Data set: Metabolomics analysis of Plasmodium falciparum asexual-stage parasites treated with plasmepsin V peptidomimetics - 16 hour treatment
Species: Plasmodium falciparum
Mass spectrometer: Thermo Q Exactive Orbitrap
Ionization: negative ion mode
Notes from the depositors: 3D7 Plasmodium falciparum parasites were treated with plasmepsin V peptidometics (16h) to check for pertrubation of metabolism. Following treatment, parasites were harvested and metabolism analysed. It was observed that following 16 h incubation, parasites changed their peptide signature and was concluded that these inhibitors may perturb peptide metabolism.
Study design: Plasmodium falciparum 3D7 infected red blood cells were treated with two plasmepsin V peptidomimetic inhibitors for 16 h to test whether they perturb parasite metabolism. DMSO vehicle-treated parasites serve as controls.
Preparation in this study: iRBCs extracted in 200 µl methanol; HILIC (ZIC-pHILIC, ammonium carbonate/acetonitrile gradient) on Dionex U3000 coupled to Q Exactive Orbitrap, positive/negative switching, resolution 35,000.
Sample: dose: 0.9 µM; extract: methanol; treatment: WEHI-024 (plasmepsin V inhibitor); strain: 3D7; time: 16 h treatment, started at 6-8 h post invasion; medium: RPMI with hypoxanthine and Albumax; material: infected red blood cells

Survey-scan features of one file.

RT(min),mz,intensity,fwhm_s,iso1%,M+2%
1.30,228.901,6.7e4,10,-,-
1.33,758.775,1.2e5,10,-,-
1.33,122.977,9.4e4,7,-,-
1.33,294.938,8.5e4,16,-,-
1.33,1085.307,7.9e4,7,-,-
1.33,932.696,7.0e4,5,-,-
1.33,754.418,6.4e4,6,99,-
1.33,984.175,6.3e4,8,-,-
1.33,878.213,5.9e4,19,-,-
1.35,188.963,1.1e5,6,-,-
1.35,228.894,8.6e4,10,-,-
1.37,833.744,1.2e5,17,-,-
1.37,679.507,9.1e4,9,-,-
1.38,146.980,1.2e5,11,-,-
1.38,188.910,1.1e5,6,-,-
1.38,710.119,6.4e4,8,-,-
1.40,122.958,9.5e4,8,-,-
1.40,100.979,8.3e4,6,-,-
1.40,979.344,7.2e4,8,-,-
1.40,122.953,6.6e4,10,-,-
1.40,100.975,5.9e4,9,-,-
1.41,91.639,8.7e4,19,-,-
1.41,188.973,8.1e4,10,-,-
1.41,825.061,7.0e4,8,-,-
1.43,683.819,6.1e4,8,-,-
1.43,1116.640,6.0e4,14,-,-
1.45,273.925,9.4e4,12,-,-
1.45,122.977,7.4e4,7,-,-
1.45,548.825,7.2e4,10,-,-
1.46,707.771,1.7e5,35,-,-
1.46,495.842,1.3e5,18,-,-
1.46,1120.633,1.0e5,5,-,-
1.46,228.975,6.4e4,5,-,-
1.46,119.050,5.9e4,10,-,-
1.48,228.913,1.1e5,10,-,-
1.48,917.722,7.2e4,10,-,-
1.48,853.757,5.7e4,10,-,-
1.49,560.818,6.5e4,24,-,-
1.49,984.176,5.9e4,6,-,-
1.51,188.916,9.6e4,12,-,-
1.51,122.983,7.0e4,10,-,-
1.51,269.928,6.3e4,10,-,-
1.53,705.799,1.3e5,8,-,-
1.53,188.968,1.2e5,10,-,-
1.53,683.773,6.5e4,8,-,-
1.54,524.868,1.3e5,4,-,-
1.54,228.908,1.3e5,10,-,-
1.54,515.850,1.2e5,5,-,-
1.54,944.025,8.6e4,8,-,-
1.54,864.733,8.5e4,9,-,-
1.54,188.906,8.3e4,5,-,-
1.54,630.834,7.6e4,4,-,-
1.54,932.695,6.1e4,13,-,-
1.56,719.765,1.2e5,16,-,-
1.57,1049.985,1.0e5,12,-,-
1.57,800.772,8.4e4,9,-,-
1.57,633.298,7.9e4,12,-,-
1.57,486.855,6.9e4,17,-,-
1.57,206.930,6.5e4,10,-,-
1.57,782.079,6.2e4,8,-,-
1.57,400.815,5.3e4,10,-,-
1.59,813.736,1.0e5,30,-,-
1.59,91.639,8.8e4,14,-,-
1.59,774.750,7.5e4,5,-,-
1.59,754.419,5.8e4,10,-,-
1.61,702.793,1.0e5,8,-,-
1.61,811.762,1.0e5,17,-,-
1.61,1089.636,7.6e4,11,-,-
1.61,746.757,7.2e4,8,-,-
1.61,334.918,6.7e4,11,-,-
1.61,683.821,6.5e4,8,-,-
1.62,165.019,1.1e5,7,-,-
1.62,228.894,7.7e4,14,-,-
1.64,736.799,1.0e5,15,-,-
1.65,188.910,1.4e5,8,-,-
1.65,758.775,1.1e5,21,-,-
1.65,122.958,9.9e4,13,-,-
1.65,325.904,9.7e4,10,-,-
1.65,122.952,9.3e4,6,-,-
1.65,100.974,8.4e4,8,-,-
1.65,100.979,7.8e4,5,-,-
1.67,188.973,9.5e4,8,-,-
1.67,822.754,7.3e4,8,-,-
1.67,842.765,6.6e4,10,-,-
1.67,221.154,6.5e4,9,-,-
1.67,928.718,6.2e4,8,-,-
1.67,228.977,5.6e4,11,-,-
1.68,666.281,1.4e5,24,-,-
1.68,792.245,1.1e5,7,-,-
1.68,817.400,7.6e4,11,-,-
1.68,652.788,7.2e4,10,-,-
1.70,495.293,1.1e5,44,-,-
1.70,504.858,6.3e4,7,-,-
1.72,979.345,9.2e4,14,-,-
1.73,643.798,1.6e5,8,-,-
1.73,825.229,1.3e5,5,-,-
1.73,648.119,8.1e4,15,-,-
1.73,193.051,7.2e4,9,-,-
1.73,683.820,6.6e4,10,-,-
1.75,886.728,1.7e5,9,-,-
1.75,122.977,9.6e4,17,-,-
1.75,580.315,8.8e4,10,-,-
1.75,939.705,7.4e4,6,-,-
1.75,719.097,6.8e4,11,-,-
1.75,233.155,6.3e4,19,-,-
1.76,661.453,7.7e4,14,-,-
1.76,803.069,7.7e4,6,-,-
1.76,931.193,7.0e4,13,-,-
1.76,931.024,5.9e4,6,-,-
1.76,984.175,5.2e4,11,-,-
1.76,122.984,5.2e4,9,-,-
1.78,652.817,8.4e4,7,-,-
1.81,94.981,1.7e5,65,-,-
1.81,294.180,9.4e4,7,-,-
1.81,560.818,7.1e4,4,-,-
1.81,878.215,6.2e4,5,-,-
1.81,844.081,5.9e4,7,-,-
1.81,717.448,5.5e4,20,-,-
1.83,1142.625,1.1e5,5,-,-
1.83,122.958,1.1e5,10,-,-
1.83,294.869,1.1e5,5,-,-
1.83,100.979,8.1e4,10,-,-
1.83,1071.975,7.3e4,11,-,-
1.83,334.855,6.7e4,7,-,-
1.83,294.876,5.9e4,5,-,-
1.84,535.311,1.1e5,23,-,-
1.84,864.728,9.9e4,13,-,-
1.84,115.076,9.0e4,10,-,-
1.84,122.952,8.6e4,6,-,-
1.84,972.686,7.7e4,13,-,-
1.86,224.166,9.1e4,9,-,-
1.86,125.900,8.5e4,12,-,-
1.88,860.050,1.6e5,10,-,-
1.88,747.790,1.3e5,7,-,-
1.88,91.639,9.1e4,36,-,-
1.88,825.060,6.8e4,9,-,-
1.88,1116.641,6.8e4,6,-,-
1.88,269.928,5.7e4,12,-,-
1.89,674.799,2.0e5,5,-,-
1.89,273.925,1.2e5,22,-,-
1.89,730.789,9.0e4,10,-,-
1.89,119.050,7.9e4,9,-,-
1.89,441.891,7.0e4,19,-,-
1.91,813.738,9.9e4,9,-,-
1.91,652.789,9.1e4,9,-,-
1.91,724.774,7.7e4,8,-,-
1.91,1056.654,6.2e4,9,-,-
1.92,845.231,1.2e5,5,-,-
1.92,1001.335,1.1e5,5,-,-
1.92,1037.656,9.4e4,7,-,-
1.92,700.484,8.4e4,7,-,-
1.92,702.792,8.3e4,4,-,-
1.92,124.002,7.7e4,11,-,-
1.92,1085.310,7.0e4,7,-,-
1.94,864.737,1.2e5,5,-,-
1.94,641.825,7.8e4,9,-,-
1.95,122.977,8.6e4,9,-,-
1.97,100.993,7.2e4,16,-,-
1.99,855.729,9.3e4,16,-,-
2.00,256.236,1.1e5,5,-,-
2.00,705.799,1.1e5,18,-,-
2.02,228.888,5.1e4,10,-,-
2.03,100.978,1.0e5,5,-,-
2.05,739.263,1.1e5,15,-,-
2.05,122.958,9.3e4,5,-,-
2.07,838.061,1.5e5,19,-,-
2.10,864.727,1.2e5,5,-,-
2.10,504.860,9.4e4,27,-,-
2.10,630.834,6.6e4,5,-,-
2.11,833.744,1.4e5,7,-,-
2.11,719.095,1.0e5,5,-,-
2.11,661.451,8.1e4,8,-,-
2.13,732.095,2.0e5,21,-,-
2.13,663.807,1.2e5,31,-,-
2.13,1142.619,1.1e5,18,-,-
2.13,100.979,8.7e4,10,-,-
2.13,732.430,6.5e4,17,-,-
2.15,122.977,9.7e4,10,-,-
2.15,122.959,8.9e4,10,-,-
2.16,599.833,8.5e4,4,-,-
2.18,769.774,1.2e5,7,-,-
2.18,165.019,1.1e5,14,-,-
2.18,822.755,9.2e4,14,-,-
2.18,710.120,7.3e4,14,-,-
2.18,906.737,7.3e4,5,-,-
2.19,1120.632,1.3e5,7,-,-
2.19,683.773,6.5e4,13,-,-
2.19,157.051,6.4e4,15,-,-
2.19,380.891,6.2e4,16,-,-
2.21,643.799,1.5e5,25,-,-
2.21,1037.154,7.6e4,8,-,-
2.22,719.765,1.3e5,16,-,-
2.22,228.969,1.0e5,23,-,-
2.22,792.245,9.3e4,5,-,-
2.22,122.982,8.9e4,5,-,-
2.24,325.904,7.4e4,7,-,-
2.26,944.024,1.3e5,8,-,-
2.26,652.790,1.0e5,16,-,-
2.26,727.780,8.5e4,18,-,-
2.27,368.885,2.4e5,36,-,-
2.27,739.764,8.6e4,5,-,-
2.27,557.294,8.4e4,11,-,-
2.29,780.761,1.4e5,16,-,-
2.29,694.808,1.3e5,10,-,-
2.29,1116.642,6.4e4,12,-,-
2.29,269.928,5.6e4,17,-,-
2.30,873.382,1.6e5,23,-,-
2.30,895.368,1.2e5,6,-,-
2.30,188.916,1.0e5,23,-,-
2.30,655.291,8.1e4,16,-,-
2.30,928.719,7.1e4,21,-,-
2.32,188.911,1.7e5,12,-,-
2.32,188.972,1.4e5,20,-,-
2.32,613.299,1.3e5,7,-,-
2.32,122.952,1.0e5,10,-,-
2.32,379.890,9.8e4,9,-,-
2.32,91.639,9.7e4,10,-,-
2.32,122.985,8.9e4,8,-,-
2.32,100.974,8.5e4,11,-,-
2.32,100.998,7.9e4,12,-,-
2.32,206.987,5.2e4,9,-,-
2.34,188.954,1.8e5,137,-,-
2.34,188.968,1.4e5,9,-,-
2.34,580.315,9.6e4,9,-,-
2.34,661.452,7.3e4,7,-,-
2.34,207.139,6.5e4,9,-,-
2.35,705.800,1.0e5,8,-,-
2.35,822.753,1.0e5,12,-,-
2.35,560.817,9.0e4,6,-,-
2.35,548.826,8.0e4,20,-,-
2.35,648.120,7.4e4,9,-,-
2.37,294.869,9.1e4,6,-,-
2.38,652.816,9.7e4,14,-,-
2.38,334.918,5.6e4,9,-,-
2.40,864.735,8.2e4,6,-,-
2.40,1089.635,7.9e4,5,-,-
2.40,817.400,6.9e4,6,-,-
2.43,760.756,1.6e5,6,-,-
2.43,188.907,1.3e5,14,-,-
2.43,1001.333,8.1e4,10,-,-
2.43,984.175,6.8e4,18,-,-
2.43,164.964,6.3e4,39,-,-
2.45,749.763,1.5e5,15,-,-
2.45,168.962,1.1e5,6,-,-
2.45,233.103,8.5e4,17,-,-
2.45,825.228,7.9e4,8,-,-
2.45,274.926,7.7e4,7,-,-
2.46,736.798,1.3e5,8,-,-
2.46,122.950,7.8e4,11,-,-
2.46,878.212,6.6e4,13,-,-
2.48,758.770,1.3e5,8,-,-
2.48,780.762,1.2e5,7,-,-
2.48,792.244,1.2e5,10,-,-
2.48,682.126,5.8e4,13,-,-
2.49,855.728,1.0e5,31,-,-
2.49,979.344,8.8e4,17,-,-
2.51,1037.659,8.2e4,14,-,-
2.51,1107.301,6.9e4,6,-,-
2.53,1003.670,1.2e5,17,-,-
2.53,122.958,1.1e5,16,-,-
2.53,100.979,8.7e4,3,-,-
2.54,228.951,1.1e5,7,-,-
2.54,747.789,1.1e5,21,-,-
2.54,758.777,1.0e5,5,-,-
2.54,1071.980,9.8e4,15,-,-
2.54,972.684,8.9e4,6,-,-
2.54,1049.987,8.5e4,9,-,-
2.54,154.088,7.0e4,27,-,-
2.56,860.048,1.7e5,7,-,-
2.56,800.772,9.5e4,9,-,-
2.56,686.781,7.7e4,12,-,-
2.57,303.909,1.8e5,10,-,-
2.57,515.850,1.4e5,21,-,-
2.57,122.000,1.0e5,15,-,-
2.57,702.793,9.5e4,16,-,-
2.57,504.859,9.2e4,9,-,-
2.59,188.968,1.8e5,21,-,-
2.59,228.970,1.4e5,10,-,-
2.59,122.978,1.0e5,7,-,-
2.59,772.750,7.6e4,7,-,-
2.59,357.908,6.6e4,17,-,-
2.60,1001.335,1.1e5,5,-,-
2.60,739.262,1.1e5,12,71,-
2.60,845.730,7.3e4,10,-,-
2.62,789.405,2.0e5,19,-,-
2.62,101.061,9.5e4,9,-,-
2.62,100.978,8.6e4,10,-,-
2.62,381.203,8.3e4,9,-,-
2.62,124.001,5.9e4,13,-,-
2.64,188.911,1.3e5,8,-,-
2.64,96.970,7.2e4,29,-,-
2.65,666.782,8.7e4,7,-,-
2.65,700.485,7.9e4,10,-,-
2.67,580.314,9.6e4,22,-,-
2.67,648.119,9.5e4,12,-,-
2.67,641.825,7.8e4,19,-,-
2.68,228.908,1.7e5,69,-,-
2.68,188.906,1.7e5,7,-,-
2.68,102.990,1.3e5,12,-,-
2.68,758.776,1.2e5,3,-,-
2.68,122.952,1.1e5,11,-,-
2.68,294.869,1.0e5,7,-,-
2.68,705.798,1.0e5,11,-,-
2.68,379.889,9.0e4,10,-,-
2.68,334.855,7.0e4,23,-,-
2.68,928.722,6.9e4,8,-,-
2.68,1056.655,6.9e4,20,-,-
2.68,579.276,6.4e4,13,-,-
2.72,825.063,1.0e5,5,-,-
2.72,524.868,9.5e4,8,-,-
2.73,931.694,1.2e5,9,-,-
2.73,866.720,1.1e5,12,-,-
2.73,738.113,7.5e4,17,-,-
2.75,557.843,1.1e5,8,-,-
2.76,119.050,6.9e4,4,-,-
2.76,772.745,6.5e4,9,-,-
2.78,683.441,2.5e5,51,-,-
2.78,1001.334,1.1e5,15,-,-
2.78,833.744,1.1e5,13,-,-
2.78,547.827,8.3e4,14,-,-
2.78,790.075,7.0e4,12,-,-
2.78,817.398,6.9e4,7,-,-
2.78,441.891,6.8e4,30,-,-
2.79,188.916,1.4e5,41,-,-
2.79,614.802,1.1e5,7,-,-
2.79,864.727,9.6e4,13,-,-
2.79,100.996,8.7e4,8,-,-
2.79,599.833,8.2e4,22,-,-
2.79,1116.637,8.0e4,9,-,-
2.81,760.754,1.7e5,17,-,-
2.81,686.782,9.7e4,16,-,-
2.81,939.706,7.6e4,35,-,-
2.83,122.984,9.0e4,9,-,-
2.83,1120.630,8.2e4,7,-,-
2.83,100.979,8.2e4,11,-,-
2.83,277.145,7.8e4,9,-,-
2.83,842.766,7.0e4,6,-,-
2.84,123.902,1.6e5,11,-,-
2.84,716.791,1.5e5,17,-,-
2.84,898.209,8.9e4,6,-,-
2.84,1049.984,6.8e4,8,-,-
2.86,188.911,1.5e5,10,-,-
2.86,228.894,1.3e5,5,-,-
2.86,508.836,1.1e5,16,-,-
2.86,100.973,8.8e4,7,-,-
2.87,838.060,1.4e5,12,-,-
2.87,188.962,1.3e5,28,-,-
2.87,666.281,1.3e5,6,64,-
2.87,228.913,1.2e5,29,-,-
2.87,580.816,8.7e4,7,-,-
2.89,710.118,6.3e4,8,-,-
2.91,643.798,1.2e5,12,-,-
2.92,188.967,1.2e5,6,-,-
2.92,273.925,1.1e5,31,-,-
2.92,736.799,9.0e4,6,-,-
2.92,878.211,7.8e4,11,-,-
2.94,548.825,7.4e4,13,-,-
2.94,702.791,7.0e4,4,-,-
2.95,188.957,2.1e5,163,-,-
2.95,686.281,1.5e5,10,-,-
2.95,535.311,1.2e5,26,-,-
2.95,122.977,1.1e5,25,-,-
2.95,294.938,1.1e5,114,-,-
2.95,1037.660,7.9e4,11,-,-
2.97,860.050,1.6e5,29,-,-
2.97,813.738,1.5e5,17,-,-
2.97,970.689,1.5e5,72,-,-
2.97,719.263,1.4e5,5,-,-
2.97,886.727,1.3e5,17,-,-
2.97,485.854,1.2e5,29,-,-
2.97,783.463,9.0e4,11,-,-
2.97,633.797,6.4e4,8,-,-
2.98,91.639,1.0e5,27,-,-
2.98,825.227,9.9e4,6,-,-
2.98,842.766,9.9e4,7,-,-
2.98,682.125,7.3e4,12,-,-
2.98,860.384,6.8e4,7,-,-
3.00,749.764,1.6e5,24,-,-
3.02,944.023,1.5e5,6,-,-
3.02,719.765,1.4e5,19,-,-
3.02,495.841,1.3e5,15,-,-
3.02,557.294,8.2e4,9,-,-
3.02,932.696,5.9e4,11,-,-
3.03,560.317,1.2e5,28,58,-
3.03,769.773,9.0e4,5,-,-
3.03,979.345,8.3e4,6,-,-
3.03,312.011,7.0e4,6,-,-
3.05,853.756,8.8e4,8,-,-
3.05,579.276,7.2e4,12,-,-
3.05,898.213,7.2e4,9,-,-
3.06,526.832,2.8e5,29,-,-
3.06,758.777,1.1e5,9,-,-
3.06,227.202,1.0e5,7,-,-
3.06,855.729,1.0e5,26,-,-
3.06,1142.618,9.3e4,24,-,-
3.06,504.860,8.3e4,12,-,-
3.06,228.894,8.1e4,14,-,-
3.08,146.980,1.3e5,29,-,-
3.08,100.979,8.9e4,8,-,-
3.08,1071.974,8.8e4,10,-,-
